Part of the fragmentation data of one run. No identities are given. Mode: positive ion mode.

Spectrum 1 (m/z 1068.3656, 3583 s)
326.931 / 21,
370.146 / 18,
415.076 / 22,
429.276 / 23,
563.366 / 18,
574.383 / 17,
810.748 / 22,
861.389 / 41,
969.826 / 22,
980.080 / 20,
996.372 / 36,
1008.211 / 26,
1008.868 / 20,
1011.056 / 17,
1022.057 / 22,
1035.685 / 20,
1036.873 / 44,
1038.575 / 23,
1039.349 / 20,
1050.306 / 100,
1051.004 / 60,
1051.922 / 18

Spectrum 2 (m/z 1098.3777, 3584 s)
475.289 / 25,
629.764 / 29,
658.652 / 18,
699.252 / 44,
759.420 / 27,
789.147 / 100,
810.676 / 41,
831.420 / 30,
861.322 / 26,
889.589 / 17,
928.602 / 28,
979.722 / 19,
1010.237 / 24,
1024.416 / 28,
1038.274 / 35,
1038.905 / 17,
1042.759 / 17,
1065.921 / 34,
1068.654 / 21,
1080.046 / 58,
1080.997 / 31,
1098.380 / 58

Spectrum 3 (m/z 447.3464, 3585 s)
99.104 / 15,
141.083 / 72,
148.988 / 6,
289.039 / 100,
307.168 / 29,
431.067 / 31

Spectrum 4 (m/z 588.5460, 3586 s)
245.215 / 2,
262.248 / 43,
313.295 / 29,
314.238 / 62,
315.318 / 40,
507.352 / 4,
525.442 / 3,
528.440 / 2,
543.777 / 4,
551.637 / 2,
552.747 / 5,
553.571 / 100,
554.434 / 3,
558.697 / 8,
570.652 / 64,
571.596 / 53

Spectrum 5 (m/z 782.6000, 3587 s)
146.982 / 19,
184.073 / 100,
389.305 / 6,
390.309 / 9,
391.312 / 6,
577.518 / 8,
598.554 / 4,
599.498 / 21,
722.544 / 3,
723.475 / 8,
723.578 / 5

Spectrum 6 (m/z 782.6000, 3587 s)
183.999 / 19,
364.275 / 2,
365.320 / 2,
389.289 / 23,
390.295 / 39,
391.280 / 28,
392.278 / 68,
393.291 / 94,
394.272 / 52,
418.407 / 3,
599.519 / 12,
602.658 / 2,
641.596 / 56,
722.593 / 35,
723.530 / 100,
763.626 / 5,
764.624 / 35

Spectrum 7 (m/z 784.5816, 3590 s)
601.575 / 15,
724.942 / 16,
725.555 / 100,
726.286 / 6

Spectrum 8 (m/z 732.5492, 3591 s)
184.029 / 100,
364.271 / 18,
365.280 / 26,
366.280 / 14,
367.390 / 4,
368.358 / 8,
369.376 / 6,
392.364 / 2,
393.334 / 5,
394.283 / 3,
591.671 / 5,
714.611 / 13

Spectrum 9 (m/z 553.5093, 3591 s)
123.099 / 7,
124.087 / 3,
125.107 / 3,
137.059 / 5,
138.100 / 3,
151.116 / 3,
165.125 / 3,
166.121 / 2,
221.195 / 6,
222.182 / 5,
239.207 / 52,
240.198 / 47,
241.159 / 6,
553.501 / 100

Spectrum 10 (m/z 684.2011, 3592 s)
147.066 / 3,
149.045 / 33,
167.055 / 6,
207.032 / 3,
221.084 / 38,
223.064 / 7,
225.043 / 31,
239.095 / 18,
266.999 / 4,
281.051 / 13,
285.010 / 21,
295.103 / 3,
299.062 / 17,
324.987 / 3,
341.018 / 71,
355.070 / 61,
359.029 / 100,
400.985 / 12,
415.037 / 3,
418.996 / 6,
429.089 / 35,
475.004 / 6

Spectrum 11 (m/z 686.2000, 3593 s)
149.045 / 46,
221.084 / 58,
222.085 / 17,
223.079 / 19,
225.043 / 40,
239.095 / 26,
281.051 / 16,
285.009 / 18,
299.062 / 19,
341.018 / 57,
342.018 / 39,
343.016 / 67,
355.070 / 72,
356.070 / 42,
357.068 / 81,
359.029 / 90,
360.029 / 54,
361.026 / 100,
402.982 / 13,
429.089 / 43,
430.089 / 31,
431.087 / 92

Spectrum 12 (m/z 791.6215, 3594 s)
125.000 / 8,
184.073 / 100,
185.077 / 31,
186.078 / 22,
187.081 / 2

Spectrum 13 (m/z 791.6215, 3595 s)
184.015 / 100,
185.031 / 36,
186.010 / 22,
187.079 / 3,
649.611 / 3,
650.524 / 10,
732.610 / 4,
747.537 / 4,
748.625 / 12

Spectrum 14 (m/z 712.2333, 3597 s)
266.305 / 73,
294.329 / 33,
355.125 / 8,
429.131 / 100,
439.339 / 69,
503.222 / 12,
551.574 / 76,
565.586 / 11,
570.586 / 15,
577.420 / 11,
578.750 / 10,
582.377 / 8,
591.829 / 18,
593.190 / 70,
613.698 / 13,
649.762 / 10,
651.274 / 23,
652.276 / 13,
666.906 / 16,
682.682 / 7,
693.846 / 9,
695.305 / 30

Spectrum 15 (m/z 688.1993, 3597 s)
149.045 / 49,
221.084 / 31,
223.081 / 34,
225.043 / 29,
227.039 / 24,
287.007 / 22,
341.018 / 21,
342.018 / 24,
343.016 / 67,
344.016 / 26,
345.014 / 24,
355.070 / 18,
356.071 / 21,
357.068 / 64,
358.068 / 24,
359.033 / 30,
360.029 / 38,
361.026 / 100,
362.026 / 42,
363.024 / 42,
431.087 / 27,
433.085 / 27

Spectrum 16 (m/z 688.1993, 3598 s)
221.108 / 3,
223.093 / 2,
341.129 / 7,
342.089 / 7,
343.007 / 19,
344.010 / 7,
345.003 / 8,
355.084 / 6,
356.097 / 7,
357.066 / 21,
358.049 / 10,
359.059 / 9,
429.118 / 14,
430.145 / 21,
431.101 / 100,
432.101 / 56,
433.089 / 81,
448.168 / 3,
449.182 / 3,
655.146 / 4,
670.925 / 4,
671.639 / 4

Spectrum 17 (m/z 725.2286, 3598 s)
361.307 / 5,
362.229 / 6,
364.320 / 15,
365.231 / 17,
578.680 / 3,
579.595 / 9,
600.539 / 11,
601.526 / 100,
602.398 / 4,
623.484 / 3,
624.531 / 4,
627.631 / 10,
666.452 / 10,
679.510 / 3,
680.472 / 7,
681.584 / 9,
682.563 / 13,
706.579 / 5,
707.569 / 7,
708.617 / 2

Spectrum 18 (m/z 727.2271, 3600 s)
364.356 / 23,
365.395 / 27,
386.350 / 17,
391.328 / 10,
399.482 / 10,
415.202 / 8,
453.432 / 31,
454.348 / 54,
456.546 / 9,
458.433 / 9,
551.576 / 27,
552.723 / 29,
586.562 / 17,
601.644 / 13,
602.638 / 95,
603.606 / 68,
629.558 / 28,
667.612 / 8,
668.665 / 26,
683.650 / 100,
684.577 / 43,
709.735 / 29

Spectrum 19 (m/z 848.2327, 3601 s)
184.029 / 3,
206.982 / 9,
236.986 / 100,
267.021 / 3,
281.025 / 5,
311.052 / 14,
340.984 / 4,
355.037 / 14,
371.038 / 13,
385.052 / 7,
429.027 / 6,
445.095 / 11,
459.132 / 7,
503.082 / 4,
519.140 / 5,
533.089 / 4,
607.181 / 2,
707.685 / 4

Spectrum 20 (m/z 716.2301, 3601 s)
184.062 / 53,
339.358 / 46,
355.018 / 24,
357.081 / 14,
364.296 / 40,
378.308 / 100,
429.276 / 15,
431.119 / 33,
433.204 / 16,
575.622 / 82,
599.625 / 19,
609.356 / 31,
637.204 / 19,
653.493 / 31,
656.658 / 24,
657.657 / 27,
667.223 / 13,
670.836 / 20,
679.725 / 15,
697.865 / 70,
698.764 / 64,
699.576 / 23

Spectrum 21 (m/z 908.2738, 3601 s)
104.107 / 4,
149.045 / 22,
167.056 / 4,
184.073 / 13,
221.084 / 9,
223.064 / 13,
225.043 / 13,
237.079 / 7,
239.094 / 6,
267.001 / 7,
281.051 / 32,
285.010 / 46,
299.062 / 36,
303.986 / 6,
305.981 / 28,
306.980 / 4,
341.018 / 31,
355.070 / 100,
356.072 / 4,
359.029 / 51,
415.039 / 5,
429.089 / 10

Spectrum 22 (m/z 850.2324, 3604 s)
184.073 / 13,
223.063 / 3,
237.079 / 100,
238.080 / 25,
239.076 / 24,
311.098 / 4,
312.098 / 2,
313.096 / 2,
355.070 / 3

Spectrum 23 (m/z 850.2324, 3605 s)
184.091 / 5,
207.012 / 8,
237.008 / 100,
237.990 / 34,
238.996 / 33,
311.104 / 12,
312.062 / 6,
354.998 / 13,
356.071 / 5,
357.042 / 6,
371.082 / 6,
373.037 / 6,
385.188 / 4,
431.143 / 4,
445.170 / 5,
446.175 / 4,
447.167 / 5,
461.141 / 4,
521.085 / 5,
709.765 / 5,
790.656 / 9,
791.670 / 4

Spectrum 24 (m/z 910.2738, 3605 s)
104.107 / 7,
149.045 / 9,
281.051 / 8,
283.018 / 20,
285.010 / 19,
286.009 / 5,
299.063 / 9,
299.899 / 4,
305.981 / 100,
334.933 / 4,
341.017 / 8,
341.763 / 4,
343.019 / 7,
355.071 / 30,
356.071 / 17,
357.067 / 17,
359.030 / 12,
360.031 / 8,
361.028 / 5,
560.838 / 4,
621.868 / 4,
790.152 / 4

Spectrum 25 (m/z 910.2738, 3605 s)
267.060 / 31,
281.008 / 38,
305.956 / 41,
340.996 / 52,
342.042 / 31,
355.057 / 100,
356.098 / 50,
357.030 / 60,
371.049 / 81,
372.114 / 50,
373.105 / 61,
429.165 / 52,
430.182 / 42,
431.087 / 65,
445.119 / 79,
446.258 / 43,
447.092 / 51,
505.241 / 25,
521.196 / 25,
649.678 / 55,
650.604 / 23,
892.804 / 31

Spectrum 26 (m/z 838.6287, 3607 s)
183.989 / 100,
524.499 / 2,
652.615 / 3,
653.599 / 67,
654.678 / 3,
655.619 / 2,
756.662 / 4,
778.598 / 24,
779.617 / 11,
780.601 / 5,
791.590 / 4,
820.749 / 3

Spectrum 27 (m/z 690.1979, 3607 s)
149.045 / 43,
151.041 / 31,
221.085 / 18,
222.084 / 18,
223.081 / 43,
224.082 / 18,
225.044 / 23,
227.039 / 37,
287.007 / 25,
343.015 / 59,
344.016 / 46,
345.013 / 65,
357.067 / 41,
358.068 / 38,
359.064 / 51,
360.033 / 21,
361.027 / 86,
362.026 / 67,
363.024 / 100,
364.025 / 35,
365.024 / 20,
433.085 / 24

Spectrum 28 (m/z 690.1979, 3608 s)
223.167 / 3,
343.006 / 8,
344.090 / 9,
344.989 / 12,
346.037 / 4,
347.072 / 4,
356.090 / 3,
357.077 / 12,
358.062 / 10,
359.047 / 15,
360.052 / 6,
361.171 / 3,
429.105 / 3,
430.173 / 8,
431.097 / 36,
432.104 / 51,
433.081 / 100,
434.072 / 45,
435.067 / 47,
449.168 / 3,
672.635 / 9,
673.580 / 4

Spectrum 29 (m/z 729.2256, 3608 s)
337.278 / 14,
338.322 / 20,
339.291 / 14,
340.278 / 30,
355.043 / 49,
356.053 / 22,
364.218 / 46,
365.236 / 52,
371.156 / 25,
372.255 / 37,
390.237 / 100,
391.235 / 89,
392.335 / 88,
393.338 / 64,
429.201 / 17,
430.146 / 17,
599.583 / 13,
668.974 / 23,
669.679 / 57,
670.576 / 37,
710.840 / 20,
711.627 / 58

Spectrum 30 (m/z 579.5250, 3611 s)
135.075 / 12,
136.052 / 7,
137.181 / 8,
149.162 / 7,
151.110 / 9,
165.144 / 8,
239.204 / 35,
240.236 / 50,
241.219 / 17,
247.236 / 17,
248.227 / 23,
249.221 / 8,
265.246 / 75,
266.251 / 100,
267.233 / 43,
313.296 / 13,
314.287 / 25,
315.329 / 14,
321.298 / 12,
322.275 / 23,
323.364 / 14,
505.561 / 15

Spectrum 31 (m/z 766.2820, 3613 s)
184.073 / 41,
185.077 / 11,
186.078 / 9,
252.269 / 12,
264.269 / 100,
282.279 / 11,
340.357 / 2,
588.607 / 3,
604.603 / 2

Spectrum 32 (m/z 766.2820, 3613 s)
183.973 / 14,
184.989 / 5,
186.004 / 4,
264.186 / 57,
264.798 / 3,
340.329 / 3,
406.286 / 3,
444.329 / 2,
574.607 / 4,
586.609 / 100,
588.617 / 15,
604.628 / 29,
625.560 / 5,
707.508 / 2

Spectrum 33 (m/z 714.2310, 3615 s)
224.041 / 27,
294.335 / 59,
296.288 / 24,
358.676 / 27,
429.160 / 97,
430.111 / 66,
431.174 / 73,
445.021 / 24,
460.367 / 22,
504.120 / 23,
537.583 / 25,
553.685 / 22,
573.506 / 31,
595.224 / 63,
616.714 / 23,
647.183 / 21,
653.278 / 39,
654.697 / 80,
655.455 / 25,
669.756 / 21,
696.967 / 100,
697.779 / 47

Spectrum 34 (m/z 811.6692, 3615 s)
183.999 / 100,
627.557 / 9,
628.567 / 12,
631.641 / 5,
751.550 / 61,
752.544 / 88,
753.542 / 4,
793.668 / 58

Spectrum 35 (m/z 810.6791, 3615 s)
125.000 / 3,
146.982 / 55,
184.073 / 100,
264.269 / 4,
467.253 / 2,
605.550 / 24,
627.531 / 40,
751.521 / 10

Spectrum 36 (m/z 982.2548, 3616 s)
222.980 / 6,
248.950 / 5,
250.882 / 8,
264.949 / 6,
266.914 / 33,
280.980 / 61,
296.984 / 15,
324.908 / 13,
340.980 / 54,
355.020 / 99,
355.865 / 4,
371.043 / 97,
415.125 / 6,
429.058 / 71,
431.192 / 7,
433.209 / 38,
434.276 / 5,
445.102 / 100,
503.104 / 15,
504.011 / 4,
519.104 / 28,
963.805 / 8

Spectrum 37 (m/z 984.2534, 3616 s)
266.970 / 31,
281.097 / 60,
282.142 / 25,
325.037 / 13,
341.049 / 61,
342.095 / 26,
343.053 / 18,
355.070 / 100,
356.169 / 19,
357.149 / 39,
371.230 / 79,
372.129 / 46,
373.115 / 38,
429.179 / 33,
430.198 / 20,
431.074 / 36,
445.178 / 56,
446.212 / 54,
447.140 / 74,
503.093 / 14,
519.193 / 21,
521.270 / 19

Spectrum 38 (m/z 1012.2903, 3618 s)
266.995 / 25,
268.068 / 27,
281.096 / 79,
327.043 / 21,
341.090 / 67,
342.039 / 20,
355.117 / 92,
357.042 / 22,
371.071 / 35,
372.170 / 20,
429.157 / 100,
430.161 / 30,
445.152 / 59,
446.227 / 21,
447.135 / 25,
503.139 / 41,
519.262 / 37,
729.398 / 24,
783.500 / 26,
963.315 / 59,
977.391 / 30,
994.076 / 53

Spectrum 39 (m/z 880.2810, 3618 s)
163.060 / 4,
223.064 / 3,
237.079 / 100,
238.080 / 26,
239.076 / 23,
311.098 / 6,
312.099 / 2,
313.095 / 2

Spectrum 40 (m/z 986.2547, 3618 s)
268.012 / 27,
269.082 / 27,
281.030 / 62,
282.236 / 39,
283.148 / 38,
341.105 / 32,
343.143 / 36,
355.154 / 57,
356.179 / 45,
357.062 / 75,
358.034 / 37,
359.201 / 49,
371.198 / 28,
372.150 / 51,
373.175 / 66,
374.263 / 49,
430.221 / 31,
431.166 / 100,
445.131 / 44,
446.311 / 64,
447.217 / 76,
449.216 / 45

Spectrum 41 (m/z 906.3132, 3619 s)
237.194 / 5,
281.092 / 9,
340.990 / 9,
355.055 / 23,
429.126 / 45,
503.190 / 6,
504.426 / 4,
506.499 / 10,
561.145 / 4,
562.329 / 4,
607.106 / 7,
689.616 / 6,
727.306 / 13,
821.548 / 5,
824.699 / 6,
829.163 / 100,
842.838 / 8,
845.679 / 5,
846.879 / 7,
857.502 / 4,
887.847 / 5,
888.788 / 11

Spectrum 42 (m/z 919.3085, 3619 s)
559.348 / 21,
574.523 / 23,
622.022 / 18,
664.493 / 28,
669.978 / 35,
698.635 / 20,
712.142 / 20,
734.670 / 19,
749.716 / 37,
757.640 / 55,
783.538 / 20,
817.681 / 18,
834.763 / 100,
837.728 / 35,
856.743 / 28,
859.291 / 75,
859.939 / 23,
860.769 / 30,
861.686 / 57,
885.872 / 19,
901.101 / 33,
901.922 / 70

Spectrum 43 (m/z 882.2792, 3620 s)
163.060 / 6,
223.063 / 3,
237.079 / 100,
238.080 / 44,
239.076 / 59,
240.077 / 11,
241.072 / 3,
311.098 / 5,
312.101 / 3,
313.095 / 4

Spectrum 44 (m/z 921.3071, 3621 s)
203.145 / 23,
305.955 / 25,
430.006 / 13,
575.375 / 49,
619.414 / 52,
637.240 / 74,
654.264 / 39,
657.367 / 25,
736.811 / 26,
770.255 / 35,
775.602 / 17,
785.599 / 37,
788.691 / 94,
810.815 / 34,
833.780 / 31,
836.459 / 100,
861.833 / 43,
863.716 / 40,
876.658 / 31,
884.823 / 49,
889.722 / 23,
903.879 / 65

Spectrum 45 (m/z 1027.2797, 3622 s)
291.276 / 37,
342.198 / 40,
429.102 / 16,
467.373 / 42,
579.396 / 33,
588.428 / 29,
610.641 / 29,
634.334 / 19,
653.378 / 32,
702.554 / 28,
747.566 / 22,
756.799 / 32,
757.927 / 22,
814.645 / 26,
887.720 / 22,
896.902 / 21,
950.778 / 37,
984.238 / 29,
994.438 / 19,
997.725 / 23,
1008.981 / 38,
1009.877 / 100

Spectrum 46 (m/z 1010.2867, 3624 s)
250.970 / 26,
281.113 / 60,
325.067 / 9,
341.142 / 47,
355.153 / 29,
371.123 / 100,
429.189 / 29,
433.331 / 10,
435.189 / 13,
445.150 / 54,
475.041 / 9,
502.710 / 8,
503.511 / 14,
519.225 / 23,
578.116 / 9,
615.395 / 11,
681.491 / 19,
729.701 / 9,
754.536 / 12,
849.683 / 8,
992.183 / 38,
992.932 / 12

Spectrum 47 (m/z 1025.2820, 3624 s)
339.302 / 49,
372.085 / 33,
379.266 / 43,
449.163 / 24,
457.244 / 21,
582.220 / 23,
593.186 / 45,
646.484 / 53,
691.444 / 18,
741.380 / 42,
810.545 / 36,
830.569 / 72,
837.658 / 77,
859.468 / 33,
860.632 / 48,
863.668 / 49,
881.953 / 81,
925.836 / 68,
937.933 / 31,
964.936 / 57,
974.308 / 66,
1008.026 / 100

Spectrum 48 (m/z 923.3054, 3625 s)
355.030 / 36,
403.140 / 15,
429.196 / 22,
503.143 / 20,
563.285 / 18,
573.603 / 30,
578.747 / 15,
615.520 / 13,
625.509 / 18,
724.504 / 14,
784.754 / 23,
785.803 / 15,
800.102 / 30,
807.691 / 20,
811.539 / 16,
816.439 / 30,
849.809 / 17,
863.653 / 40,
864.820 / 38,
897.028 / 16,
904.866 / 13,
905.707 / 100

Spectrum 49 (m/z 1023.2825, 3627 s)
413.209 / 18,
434.194 / 56,
475.202 / 36,
485.286 / 48,
489.262 / 23,
561.567 / 40,
626.612 / 11,
655.314 / 32,
657.253 / 30,
696.904 / 60,
776.679 / 35,
789.184 / 60,
810.606 / 35,
816.590 / 45,
836.772 / 24,
960.913 / 100,
963.076 / 8,
1006.922 / 33

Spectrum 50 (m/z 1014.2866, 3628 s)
281.002 / 34,
284.046 / 30,
343.024 / 62,
344.037 / 31,
356.053 / 60,
357.210 / 65,
372.094 / 30,
373.170 / 41,
430.086 / 35,
431.109 / 50,
445.230 / 37,
719.496 / 30,
755.772 / 31,
878.586 / 52,
912.029 / 30,
953.710 / 33,
958.692 / 39,
965.286 / 100,
979.278 / 61,
980.036 / 32,
995.905 / 63,
996.944 / 53

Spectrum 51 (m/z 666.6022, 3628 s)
111.046 / 8,
184.074 / 19,
184.783 / 7,
309.277 / 24,
310.281 / 23,
311.295 / 100,
312.298 / 30,
327.233 / 10,
341.303 / 16,
365.134 / 8,
383.256 / 13,
435.813 / 10,
468.421 / 9,
498.279 / 10,
502.572 / 10,
547.352 / 8,
583.729 / 8

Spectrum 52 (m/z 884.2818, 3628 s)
104.107 / 9,
163.060 / 5,
165.056 / 2,
184.072 / 2,
223.064 / 6,
224.065 / 3,
225.059 / 8,
226.061 / 2,
227.039 / 2,
237.079 / 100,
238.080 / 60,
239.076 / 98,
240.077 / 37,
241.072 / 19,
242.075 / 3,
305.981 / 27,
313.093 / 4,
314.097 / 4

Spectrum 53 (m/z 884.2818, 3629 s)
237.042 / 5,
238.024 / 4,
239.052 / 7,
240.043 / 3,
611.237 / 2,
833.436 / 3,
834.455 / 13,
835.265 / 100,
884.269 / 44

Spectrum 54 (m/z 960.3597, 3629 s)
355.062 / 9,
577.723 / 9,
578.507 / 11,
655.499 / 15,
756.716 / 21,
784.717 / 14,
790.785 / 10,
823.205 / 11,
865.578 / 9,
886.200 / 11,
887.749 / 11,
888.878 / 10,
897.739 / 18,
900.771 / 20,
901.612 / 13,
902.772 / 17,
914.859 / 10,
915.932 / 14,
925.899 / 9,
928.754 / 9,
942.512 / 100,
943.682 / 21

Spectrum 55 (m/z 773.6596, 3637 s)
183.969 / 100,
184.820 / 6,
632.578 / 15,
755.698 / 14

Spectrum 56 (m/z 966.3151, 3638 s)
309.099 / 16,
355.299 / 41,
429.280 / 24,
446.143 / 14,
529.486 / 13,
649.699 / 13,
653.389 / 16,
685.695 / 17,
687.697 / 20,
711.851 / 13,
761.520 / 13,
784.617 / 35,
785.669 / 18,
821.660 / 27,
822.756 / 13,
824.752 / 19,
879.880 / 20,
907.825 / 33,
909.662 / 26,
948.847 / 23,
949.796 / 100,
950.540 / 15

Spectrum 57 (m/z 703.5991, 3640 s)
184.004 / 100,
184.858 / 3,
266.290 / 2,
313.224 / 3,
314.319 / 3,
339.280 / 26,
340.268 / 32,
364.242 / 96,
365.234 / 88,
365.861 / 4,
390.258 / 15,
391.325 / 13,
392.345 / 3,
393.353 / 3,
587.635 / 2,
605.633 / 5,
643.615 / 8,
645.749 / 3,
667.803 / 2,
685.580 / 68,
686.583 / 6,
703.606 / 30

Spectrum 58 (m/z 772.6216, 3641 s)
183.976 / 100,
630.819 / 6,
631.630 / 89,
632.624 / 2,
712.558 / 2,
713.491 / 7,
729.581 / 5,
754.663 / 13,
772.626 / 6

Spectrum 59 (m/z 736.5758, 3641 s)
125.000 / 3,
184.073 / 100,
185.077 / 26,
186.078 / 11

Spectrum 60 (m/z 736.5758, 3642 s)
183.981 / 100,
184.952 / 28,
185.934 / 11,
603.601 / 3,
612.549 / 17

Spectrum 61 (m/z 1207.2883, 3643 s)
355.140 / 100,
357.147 / 39,
402.007 / 53,
489.143 / 67,
490.121 / 53,
503.359 / 44,
563.922 / 43,
711.198 / 51,
712.908 / 63,
729.226 / 78,
784.849 / 65,
828.700 / 58,
861.729 / 40,
950.738 / 43,
1129.063 / 79,
1149.180 / 38,
1172.687 / 45,
1173.375 / 74,
1176.271 / 47,
1176.982 / 44,
1190.130 / 71,
1191.130 / 34

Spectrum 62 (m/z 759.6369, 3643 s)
183.980 / 100,
184.797 / 7,
281.001 / 5,
282.007 / 2,
391.326 / 2,
392.247 / 3,
491.265 / 2,
503.259 / 3,
504.189 / 3,
618.627 / 17,
661.641 / 7,
700.602 / 5,
741.711 / 16

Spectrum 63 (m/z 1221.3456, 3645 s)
327.891 / 7,
355.178 / 22,
356.139 / 10,
429.192 / 62,
503.093 / 5,
754.337 / 9,
838.800 / 12,
948.246 / 8,
1024.638 / 9,
1141.332 / 17,
1169.812 / 8,
1184.472 / 10,
1185.672 / 10,
1186.325 / 100

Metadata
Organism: Mus musculus
Acquired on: LTQ Orbitrap Velos Pro
Method: lipidomics LC-MS/MS positive mode, LTQ Orbitrap Velos Pro
Time: 4 days
Material: lung
Title: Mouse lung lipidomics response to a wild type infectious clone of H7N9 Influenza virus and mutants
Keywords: omics, lipidomics, H7N9
Accession: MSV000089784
